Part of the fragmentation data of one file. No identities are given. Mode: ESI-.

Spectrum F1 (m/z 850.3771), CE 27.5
161.024 / 100.0
413.146 / 63.8
133.029 / 21.1
135.045 / 5.7
179.035 / 3.5
414.149 / 2.9
101.024 / 2.4
71.014 / 2.1
162.028 / 2.1
96.960 / 2.0

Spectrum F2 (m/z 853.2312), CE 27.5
162.056 / 100.0
206.046 / 44.3
188.035 / 28.1
160.040 / 27.5
853.228 / 14.1
230.046 / 7.0
248.056 / 6.2
204.067 / 5.9
144.045 / 5.5
147.033 / 5.5
290.067 / 4.7
132.046 / 4.4
502.136 / 4.1
350.089 / 3.8
368.099 / 3.7
161.048 / 3.4
186.056 / 2.8
163.060 / 2.7

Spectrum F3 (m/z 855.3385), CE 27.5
409.178 / 100.0
119.050 / 79.7
134.037 / 44.0
149.061 / 33.0
259.109 / 27.9
289.120 / 23.6
135.045 / 23.1
274.096 / 12.5
247.109 / 6.0
410.180 / 5.3
216.103 / 4.2
145.030 / 4.1
273.088 / 3.2
137.024 / 2.3
204.066 / 2.2
248.116 / 2.2

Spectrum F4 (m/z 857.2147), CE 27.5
857.216 / 100.0
365.067 / 94.5
322.048 / 42.7
350.043 / 42.0
307.025 / 34.6
236.048 / 20.9
349.035 / 20.9
235.040 / 18.9
278.058 / 17.9
162.056 / 15.6
334.012 / 13.0
264.043 / 8.0
263.035 / 7.5
160.040 / 7.1
279.066 / 6.9
293.082 / 6.4
323.057 / 6.4
206.045 / 6.1

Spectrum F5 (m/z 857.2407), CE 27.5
188.035 / 100.0
162.056 / 79.1
486.162 / 53.9
160.040 / 52.5
206.046 / 46.9
821.261 / 22.1
144.045 / 18.1
146.061 / 12.2
132.046 / 11.1
178.051 / 8.5
190.051 / 8.3
71.014 / 5.6
248.056 / 5.4
101.024 / 5.0
175.040 / 4.0
134.037 / 3.8
61.988 / 3.0
160.018 / 2.4

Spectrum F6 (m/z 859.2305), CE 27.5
243.030 / 100.0
228.007 / 59.3
859.227 / 49.3
229.014 / 45.0
200.012 / 38.1
367.082 / 38.1
351.050 / 23.9
265.051 / 17.9
339.088 / 15.2
295.098 / 13.5
280.073 / 12.4
283.061 / 10.9
162.056 / 8.8
237.056 / 8.7
264.043 / 7.2
352.058 / 6.9
279.067 / 6.6
297.077 / 6.2

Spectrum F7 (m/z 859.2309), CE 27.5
243.030 / 100.0
859.231 / 62.3
228.007 / 58.2
367.082 / 41.4
351.051 / 39.1
229.014 / 38.5
200.012 / 33.0
265.051 / 17.8
237.056 / 12.1
280.074 / 11.7
264.042 / 11.3
297.078 / 9.8
280.038 / 9.0
236.047 / 8.9
352.058 / 8.2
279.066 / 8.0
339.088 / 7.6
269.083 / 6.9

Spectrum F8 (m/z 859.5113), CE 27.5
152.996 / 100.0
78.959 / 50.2
435.252 / 28.9
255.233 / 16.1
96.970 / 5.7
423.252 / 5.2
281.249 / 4.5
409.236 / 3.4
171.006 / 3.0

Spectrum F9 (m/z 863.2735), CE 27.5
162.056 / 100.0
206.046 / 72.9
188.035 / 38.8
863.274 / 34.2
160.040 / 24.9
248.057 / 20.5
230.046 / 6.3
144.045 / 5.6
204.067 / 5.1
512.177 / 4.1
147.033 / 3.6
290.068 / 3.3
186.057 / 2.5
148.041 / 2.4
174.056 / 2.4
202.051 / 2.2
161.048 / 2.1

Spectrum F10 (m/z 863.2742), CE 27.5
162.056 / 100.0
206.046 / 72.7
188.035 / 45.0
863.273 / 33.4
160.040 / 23.2
248.057 / 19.4
144.046 / 7.0
230.046 / 5.7
204.067 / 3.7
163.059 / 3.6
147.032 / 3.5
186.055 / 3.0
290.068 / 3.0
178.051 / 2.5
207.049 / 2.5
202.052 / 2.4
132.045 / 2.3
148.040 / 2.3

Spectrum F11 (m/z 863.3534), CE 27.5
133.029 / 100.0
134.037 / 73.3
423.157 / 55.3
149.061 / 43.9
439.187 / 40.3
135.045 / 28.3
289.119 / 24.0
274.096 / 19.9
247.110 / 15.1
273.088 / 9.9
283.097 / 9.8
268.075 / 6.0
863.344 / 3.7
190.050 / 3.4
132.022 / 3.3
188.035 / 3.3
162.056 / 3.2
299.103 / 2.9

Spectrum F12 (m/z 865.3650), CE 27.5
119.050 / 100.0
134.037 / 75.3
136.017 / 49.1
149.061 / 38.9
713.321 / 31.6
162.056 / 23.0
205.050 / 22.1
865.372 / 20.0
190.027 / 19.4
146.061 / 19.0
703.332 / 18.4
135.045 / 17.6
151.040 / 17.0
274.097 / 16.1
259.109 / 15.5
593.263 / 15.1
563.253 / 14.9
289.120 / 13.6

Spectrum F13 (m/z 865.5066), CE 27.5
281.249 / 100.0
449.268 / 32.8
337.218 / 6.2
282.252 / 5.4
77.007 / 3.6
110.985 / 3.5
78.959 / 3.3
185.022 / 2.8
450.271 / 2.4

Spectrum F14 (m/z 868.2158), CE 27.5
161.024 / 100.0
133.029 / 39.7
805.220 / 28.5
175.040 / 6.7
61.988 / 5.8
134.037 / 5.7
135.045 / 4.8
193.050 / 4.8
162.056 / 4.4
160.017 / 4.1
132.022 / 3.2
179.035 / 3.1
763.213 / 2.4

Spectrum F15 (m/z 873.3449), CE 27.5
289.120 / 100.0
136.017 / 82.1
274.096 / 75.8
151.040 / 61.7
134.037 / 54.9
150.032 / 39.8
149.061 / 36.2
273.089 / 23.7
721.298 / 18.5
165.056 / 15.8
205.051 / 13.2
137.024 / 13.0
565.207 / 11.7
149.025 / 11.5
135.046 / 9.4
204.067 / 8.1
230.082 / 7.6
231.090 / 7.3

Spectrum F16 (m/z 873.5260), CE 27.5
281.249 / 100.0
255.233 / 70.5
423.252 / 29.7
449.268 / 28.7
78.959 / 13.5
110.985 / 11.1
167.011 / 8.0
152.996 / 4.6
185.022 / 4.3
282.252 / 2.4
256.237 / 2.0

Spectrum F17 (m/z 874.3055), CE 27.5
61.988 / 100.0
811.310 / 27.6
119.050 / 27.2
163.040 / 15.0
134.037 / 10.2
149.061 / 7.7
274.096 / 5.0
289.120 / 4.6
145.029 / 4.4
661.242 / 3.0
812.307 / 2.7
135.046 / 2.5
439.186 / 2.4

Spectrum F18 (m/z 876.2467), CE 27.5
162.056 / 100.0
206.046 / 52.6
146.061 / 45.5
188.035 / 35.7
160.040 / 31.5
190.051 / 22.2
144.045 / 20.2
685.189 / 16.5
248.056 / 15.6
350.088 / 11.7
541.146 / 10.1
230.046 / 8.4
172.040 / 7.5
204.066 / 5.4
161.047 / 4.8
131.037 / 4.4
147.033 / 3.8
186.056 / 3.6

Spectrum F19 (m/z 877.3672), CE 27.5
134.037 / 100.0
877.368 / 45.6
149.061 / 40.2
727.300 / 29.1
135.045 / 25.2
422.149 / 18.5
437.172 / 17.2
281.082 / 16.7
587.241 / 11.0
267.066 / 8.8
274.096 / 8.7
577.231 / 8.1
282.090 / 7.7
266.058 / 7.6
289.120 / 7.5
175.040 / 5.7
265.050 / 5.6
160.017 / 5.1

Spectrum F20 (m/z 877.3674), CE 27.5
877.367 / 100.0
134.037 / 46.5
135.045 / 29.1
587.241 / 28.5
149.061 / 21.2
297.113 / 19.9
411.193 / 17.4
282.090 / 17.1
233.045 / 16.6
136.016 / 10.7
146.037 / 10.2
218.023 / 9.8
395.160 / 8.7
281.083 / 8.1
162.056 / 7.2
267.066 / 7.2
283.097 / 6.2
151.040 / 6.0

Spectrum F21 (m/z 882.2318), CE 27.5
61.988 / 100.0
175.040 / 13.3
160.017 / 12.6
819.238 / 4.2
132.022 / 3.3
134.037 / 2.5

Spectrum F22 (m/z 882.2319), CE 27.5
61.988 / 100.0
175.040 / 12.3
160.017 / 11.7
161.025 / 3.7
819.237 / 3.1
132.022 / 2.1
134.037 / 2.1

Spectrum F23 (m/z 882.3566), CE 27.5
61.988 / 100.0
162.056 / 6.5
206.047 / 2.9
119.051 / 2.6

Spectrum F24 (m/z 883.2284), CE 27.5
175.040 / 100.0
160.017 / 92.1
193.051 / 45.6
134.037 / 29.4
883.226 / 24.2
132.022 / 20.5
841.221 / 17.4
215.033 / 15.1
265.072 / 12.9
149.061 / 9.9
200.009 / 9.8
133.030 / 8.8
178.028 / 8.1
799.206 / 8.0
161.025 / 7.5
539.136 / 7.0
257.044 / 6.0
623.160 / 4.7

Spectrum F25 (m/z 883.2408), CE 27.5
162.056 / 100.0
206.046 / 56.5
188.035 / 36.4
160.040 / 31.3
146.061 / 30.7
685.190 / 26.5
144.045 / 21.0
190.051 / 17.4
248.057 / 11.9
172.041 / 9.3
230.046 / 7.4
132.045 / 4.6
161.048 / 4.5
394.111 / 4.4
147.033 / 4.3
308.078 / 4.1
174.055 / 3.8
667.176 / 3.8

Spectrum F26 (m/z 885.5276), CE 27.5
152.996 / 100.0
78.959 / 54.6
435.252 / 36.0
281.249 / 23.3
449.267 / 7.0
96.970 / 6.1
171.006 / 3.0

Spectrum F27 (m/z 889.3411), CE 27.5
889.341 / 100.0
289.120 / 87.3
136.017 / 81.0
150.032 / 69.3
274.096 / 69.3
134.037 / 68.3
166.027 / 47.5
151.040 / 46.1
203.035 / 44.9
149.061 / 42.1
181.051 / 39.8
218.058 / 29.1
165.056 / 26.5
151.004 / 24.7
432.141 / 24.1
175.040 / 23.5
273.088 / 22.0
162.056 / 19.3

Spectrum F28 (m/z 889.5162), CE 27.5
253.217 / 100.0
889.517 / 4.3
254.221 / 2.5

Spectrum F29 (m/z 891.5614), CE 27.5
281.249 / 100.0
449.268 / 32.3
78.959 / 4.9
110.985 / 4.8
167.012 / 3.4
282.252 / 3.4
185.022 / 2.6

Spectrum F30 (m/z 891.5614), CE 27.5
281.249 / 100.0
449.268 / 32.3
78.959 / 4.9
110.985 / 4.8
167.012 / 3.4
282.252 / 3.4
185.022 / 2.6

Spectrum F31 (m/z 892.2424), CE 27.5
162.056 / 100.0
206.046 / 49.6
188.035 / 25.0
160.040 / 23.7
146.061 / 10.2
557.142 / 9.2
248.056 / 9.1
144.045 / 7.7
892.244 / 6.9
190.051 / 5.9
350.088 / 5.2
204.066 / 5.0
685.190 / 5.0
147.033 / 4.7
230.046 / 4.5
290.067 / 3.4
202.051 / 3.1
701.185 / 3.0

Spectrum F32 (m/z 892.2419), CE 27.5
162.056 / 100.0
206.046 / 58.5
188.035 / 34.1
160.040 / 25.6
248.056 / 13.8
146.061 / 10.7
701.184 / 10.3
144.045 / 9.4
230.046 / 6.7
350.088 / 6.3
190.051 / 6.2
541.146 / 5.7
204.066 / 5.0
147.033 / 4.9
557.142 / 4.4
685.191 / 4.4
290.068 / 3.6
186.056 / 3.5

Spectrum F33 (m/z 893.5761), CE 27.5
281.249 / 100.0
449.268 / 32.7
282.252 / 8.5
110.985 / 5.8
78.959 / 5.4
450.272 / 3.7
167.011 / 3.5
185.022 / 3.3

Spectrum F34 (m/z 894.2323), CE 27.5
145.030 / 100.0
117.035 / 36.4
831.237 / 34.3
175.040 / 15.7
160.017 / 12.3
134.037 / 4.9
119.050 / 3.1
193.050 / 3.0
832.236 / 2.5

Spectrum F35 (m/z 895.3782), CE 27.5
134.037 / 100.0
149.061 / 57.0
136.017 / 39.2
743.331 / 28.6
593.262 / 26.3
289.120 / 25.7
151.040 / 20.6
274.096 / 20.4
135.045 / 15.4
150.032 / 10.9
895.377 / 10.0
190.051 / 9.5
146.061 / 6.8
116.929 / 6.6
273.088 / 6.5
439.188 / 6.3
175.040 / 4.7
877.366 / 4.3

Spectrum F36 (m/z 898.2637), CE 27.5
162.056 / 100.0
206.046 / 57.8
188.035 / 31.3
160.040 / 27.6
898.263 / 18.2
205.051 / 8.7
692.208 / 8.6
190.027 / 8.5
144.046 / 5.5
71.014 / 5.1
248.056 / 4.6
89.024 / 4.4
147.032 / 4.3
132.045 / 4.0
175.004 / 3.9
113.024 / 3.5
350.089 / 3.5
163.059 / 3.1

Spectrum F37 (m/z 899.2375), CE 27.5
162.056 / 100.0
206.046 / 55.8
188.035 / 34.9
160.040 / 27.9
701.185 / 23.5
248.057 / 13.3
144.046 / 6.0
230.046 / 5.2
204.067 / 4.7
147.033 / 4.6
132.046 / 3.9
308.078 / 3.7
161.048 / 3.2
178.051 / 3.0
410.109 / 2.9
125.024 / 2.5
163.059 / 2.5
350.089 / 2.4

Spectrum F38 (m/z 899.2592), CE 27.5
162.056 / 100.0
206.046 / 64.7
530.152 / 44.2
188.035 / 19.2
160.040 / 16.0
368.099 / 5.5
147.033 / 3.3
248.056 / 3.3
144.046 / 2.5
163.059 / 2.4

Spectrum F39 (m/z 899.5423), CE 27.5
281.249 / 100.0
449.268 / 27.6
282.252 / 3.4
78.959 / 2.9
110.985 / 2.9
185.022 / 2.7

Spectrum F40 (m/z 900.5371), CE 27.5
255.233 / 100.0
279.233 / 45.4
452.279 / 30.6
447.252 / 16.3
78.959 / 7.6
256.236 / 3.3
280.237 / 3.3
110.985 / 3.1
167.012 / 2.4
140.012 / 2.3

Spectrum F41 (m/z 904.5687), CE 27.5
152.996 / 100.0
78.959 / 56.2
409.236 / 46.0
96.969 / 5.5
255.233 / 3.7
171.007 / 2.3

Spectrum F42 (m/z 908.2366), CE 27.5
162.056 / 100.0
206.046 / 46.4
160.040 / 29.2
188.035 / 26.8
557.142 / 14.5
248.056 / 11.8
701.184 / 8.5
204.067 / 7.8
350.087 / 7.5
229.062 / 6.5
144.045 / 6.1
908.243 / 6.0
147.033 / 5.6
185.072 / 5.6
202.051 / 5.5
230.046 / 5.5
290.066 / 5.2
599.152 / 5.2

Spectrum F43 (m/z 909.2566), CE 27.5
162.056 / 100.0
206.046 / 59.2
188.035 / 40.5
160.040 / 34.1
146.061 / 31.2
190.051 / 17.2
144.046 / 16.0
248.057 / 15.3
685.186 / 12.3
350.087 / 9.0
204.066 / 7.6
172.040 / 7.4
190.027 / 7.2
230.046 / 7.1
205.050 / 6.1
149.025 / 5.6
147.033 / 5.1
643.178 / 4.8

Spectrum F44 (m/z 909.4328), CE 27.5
119.050 / 100.0
436.225 / 82.0
316.167 / 33.1
290.188 / 20.3
145.030 / 18.8
437.229 / 4.3
273.161 / 2.7

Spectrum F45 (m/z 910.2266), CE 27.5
161.024 / 100.0
133.029 / 41.7
847.231 / 24.4
175.040 / 6.5
160.016 / 4.2
193.051 / 4.0
134.038 / 3.6
132.022 / 3.2
135.045 / 2.7
805.219 / 2.1
179.035 / 2.0
848.237 / 2.0

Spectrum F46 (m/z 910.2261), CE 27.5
161.024 / 100.0
133.030 / 40.1
847.231 / 25.9
175.040 / 6.0
160.017 / 4.8
134.038 / 3.8
132.022 / 3.4
193.051 / 3.1
135.046 / 2.5
179.035 / 2.5
848.230 / 2.5
805.215 / 2.1
162.028 / 2.0

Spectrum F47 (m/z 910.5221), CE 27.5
152.996 / 100.0
78.959 / 52.6
279.233 / 47.3
433.236 / 31.6
476.279 / 15.5
96.970 / 6.3
171.006 / 3.0
280.236 / 2.5

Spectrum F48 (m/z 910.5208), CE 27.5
152.996 / 100.0
78.959 / 63.5
279.233 / 41.0
433.236 / 37.7
476.279 / 21.5
96.970 / 5.9
196.038 / 3.4
171.007 / 2.2
280.237 / 2.2
140.012 / 2.0

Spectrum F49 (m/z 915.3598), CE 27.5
439.188 / 100.0
134.037 / 69.0
149.061 / 60.6
289.120 / 36.1
135.045 / 24.2
274.096 / 19.1
247.109 / 7.6
273.089 / 5.0
475.165 / 4.6
440.192 / 4.4
175.040 / 3.0
248.116 / 3.0
133.030 / 2.8
204.067 / 2.8
263.141 / 2.1
275.103 / 2.1
423.156 / 2.1
190.051 / 2.0

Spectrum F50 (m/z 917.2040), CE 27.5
96.960 / 100.0
175.040 / 6.0
160.017 / 5.2
79.957 / 2.3
917.204 / 2.2
78.959 / 2.0

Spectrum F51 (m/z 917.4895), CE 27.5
279.233 / 100.0
447.252 / 29.5
255.233 / 8.2
917.496 / 6.6
110.985 / 5.3
78.959 / 5.2
280.236 / 5.0
483.272 / 4.3
185.022 / 3.8
152.996 / 2.4

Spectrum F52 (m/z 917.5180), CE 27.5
255.233 / 100.0
483.273 / 52.2
152.996 / 17.5
279.233 / 10.1
78.959 / 8.4
447.252 / 3.3
256.237 / 2.2

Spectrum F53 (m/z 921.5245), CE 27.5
281.249 / 100.0
449.268 / 30.5
921.526 / 9.5
78.959 / 4.5
110.985 / 4.1
282.252 / 3.2
185.022 / 2.9
167.012 / 2.4

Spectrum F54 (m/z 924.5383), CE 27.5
279.233 / 100.0
476.279 / 22.6
447.252 / 7.9
280.236 / 5.6
78.959 / 4.3

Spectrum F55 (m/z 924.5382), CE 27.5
279.233 / 100.0
476.279 / 36.1
78.959 / 12.0
447.252 / 10.9
196.038 / 7.4
280.236 / 4.6
140.012 / 4.2

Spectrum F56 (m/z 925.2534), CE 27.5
162.056 / 100.0
206.046 / 44.5
557.142 / 29.4
188.035 / 22.5
160.041 / 22.3
248.056 / 5.2
147.033 / 5.0
144.046 / 4.6
290.067 / 4.6
350.088 / 4.4
230.046 / 3.9
204.067 / 3.7
205.051 / 3.6
190.028 / 3.0
161.047 / 2.0
202.051 / 2.0

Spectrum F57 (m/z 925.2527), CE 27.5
162.056 / 100.0
206.046 / 57.5
188.035 / 32.8
160.040 / 25.6
701.185 / 9.5
248.057 / 9.1
557.143 / 8.0
144.046 / 7.1
350.088 / 4.9
574.159 / 4.7
230.046 / 4.5
190.027 / 4.3
205.051 / 3.9
308.077 / 3.6
119.050 / 3.5
147.032 / 3.5
204.067 / 3.2
719.195 / 3.2

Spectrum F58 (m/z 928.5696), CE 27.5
281.249 / 100.0
478.294 / 34.2
78.959 / 11.0
449.268 / 9.5
196.038 / 6.5
255.233 / 4.6
282.252 / 4.2
140.012 / 3.5

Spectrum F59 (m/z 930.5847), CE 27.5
152.996 / 100.0
78.959 / 46.5
435.252 / 27.7
96.970 / 6.1
409.236 / 4.6
171.006 / 3.2
281.249 / 3.2

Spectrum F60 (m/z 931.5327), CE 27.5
255.233 / 100.0
483.274 / 58.9
152.996 / 28.5
78.959 / 11.6
227.033 / 3.2
256.236 / 2.2

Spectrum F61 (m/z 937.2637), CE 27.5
233.046 / 100.0
136.017 / 74.0
146.037 / 54.7
218.022 / 54.5
151.040 / 52.6
725.195 / 25.9
217.014 / 17.2
145.030 / 16.0
148.053 / 14.2
161.061 / 12.0
403.104 / 11.2
189.056 / 10.4
232.038 / 9.5
174.032 / 7.3
207.066 / 6.9
162.056 / 4.9
589.154 / 4.9
683.190 / 4.7

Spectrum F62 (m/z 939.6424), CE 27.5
939.643 / 100.0
903.665 / 2.7
83.050 / 1.3
451.330 / 1.2
225.161 / 1.1
162.056 / 0.8

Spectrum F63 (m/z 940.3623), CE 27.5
877.366 / 100.0
134.037 / 68.9
149.061 / 37.0
727.300 / 26.7
135.045 / 18.6
437.172 / 16.1
422.149 / 14.0
878.366 / 12.4
281.082 / 12.2
162.056 / 9.7
267.066 / 8.1
175.040 / 7.8
282.090 / 7.6
274.097 / 7.2
289.120 / 6.6
266.058 / 6.2
613.218 / 5.5
587.240 / 5.2

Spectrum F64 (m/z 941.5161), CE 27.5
279.233 / 100.0
507.273 / 66.4
152.996 / 39.1
78.959 / 17.7
280.236 / 5.0
508.275 / 3.6
227.032 / 3.5

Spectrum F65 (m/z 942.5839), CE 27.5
279.233 / 100.0
447.252 / 55.6
78.959 / 12.5
167.011 / 11.8
110.985 / 10.5
185.022 / 3.1
280.236 / 2.2

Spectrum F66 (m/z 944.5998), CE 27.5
255.233 / 100.0
423.252 / 52.1
78.959 / 10.1
110.985 / 9.7
167.011 / 9.6
256.237 / 2.4

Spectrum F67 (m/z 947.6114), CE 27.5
255.233 / 100.0
452.279 / 54.8
78.959 / 14.3
196.038 / 9.7
140.012 / 5.2
256.236 / 3.2
453.281 / 2.3

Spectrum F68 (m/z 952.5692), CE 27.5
152.996 / 100.0
78.959 / 57.5
433.236 / 40.3
96.970 / 6.1
279.233 / 3.2
171.007 / 2.7

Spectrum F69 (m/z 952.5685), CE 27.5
152.996 / 100.0
78.959 / 55.5
433.236 / 38.6
96.970 / 6.4
171.006 / 3.1
279.233 / 2.3
150.980 / 2.0

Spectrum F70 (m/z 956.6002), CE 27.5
152.996 / 100.0
78.959 / 51.5
435.252 / 31.1
96.970 / 6.8
171.006 / 3.7
150.980 / 2.1

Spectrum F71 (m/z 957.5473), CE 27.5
281.249 / 100.0
509.288 / 48.9
152.996 / 11.5
78.959 / 6.5
282.252 / 3.3
510.290 / 2.2

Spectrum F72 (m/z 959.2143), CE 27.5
96.960 / 100.0
160.017 / 6.1
175.040 / 5.6
959.214 / 5.4
79.957 / 2.9
275.994 / 2.1

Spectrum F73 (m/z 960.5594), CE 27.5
255.233 / 100.0
483.273 / 48.1
152.996 / 11.8
78.959 / 5.6
256.236 / 3.1
279.233 / 2.0
484.276 / 2.0

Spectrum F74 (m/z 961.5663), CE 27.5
279.233 / 100.0
447.252 / 30.0
280.236 / 4.0
78.959 / 3.5
110.985 / 3.3
185.022 / 3.1

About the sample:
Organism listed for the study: Zea mays
Instrument: Q Exactive
Title: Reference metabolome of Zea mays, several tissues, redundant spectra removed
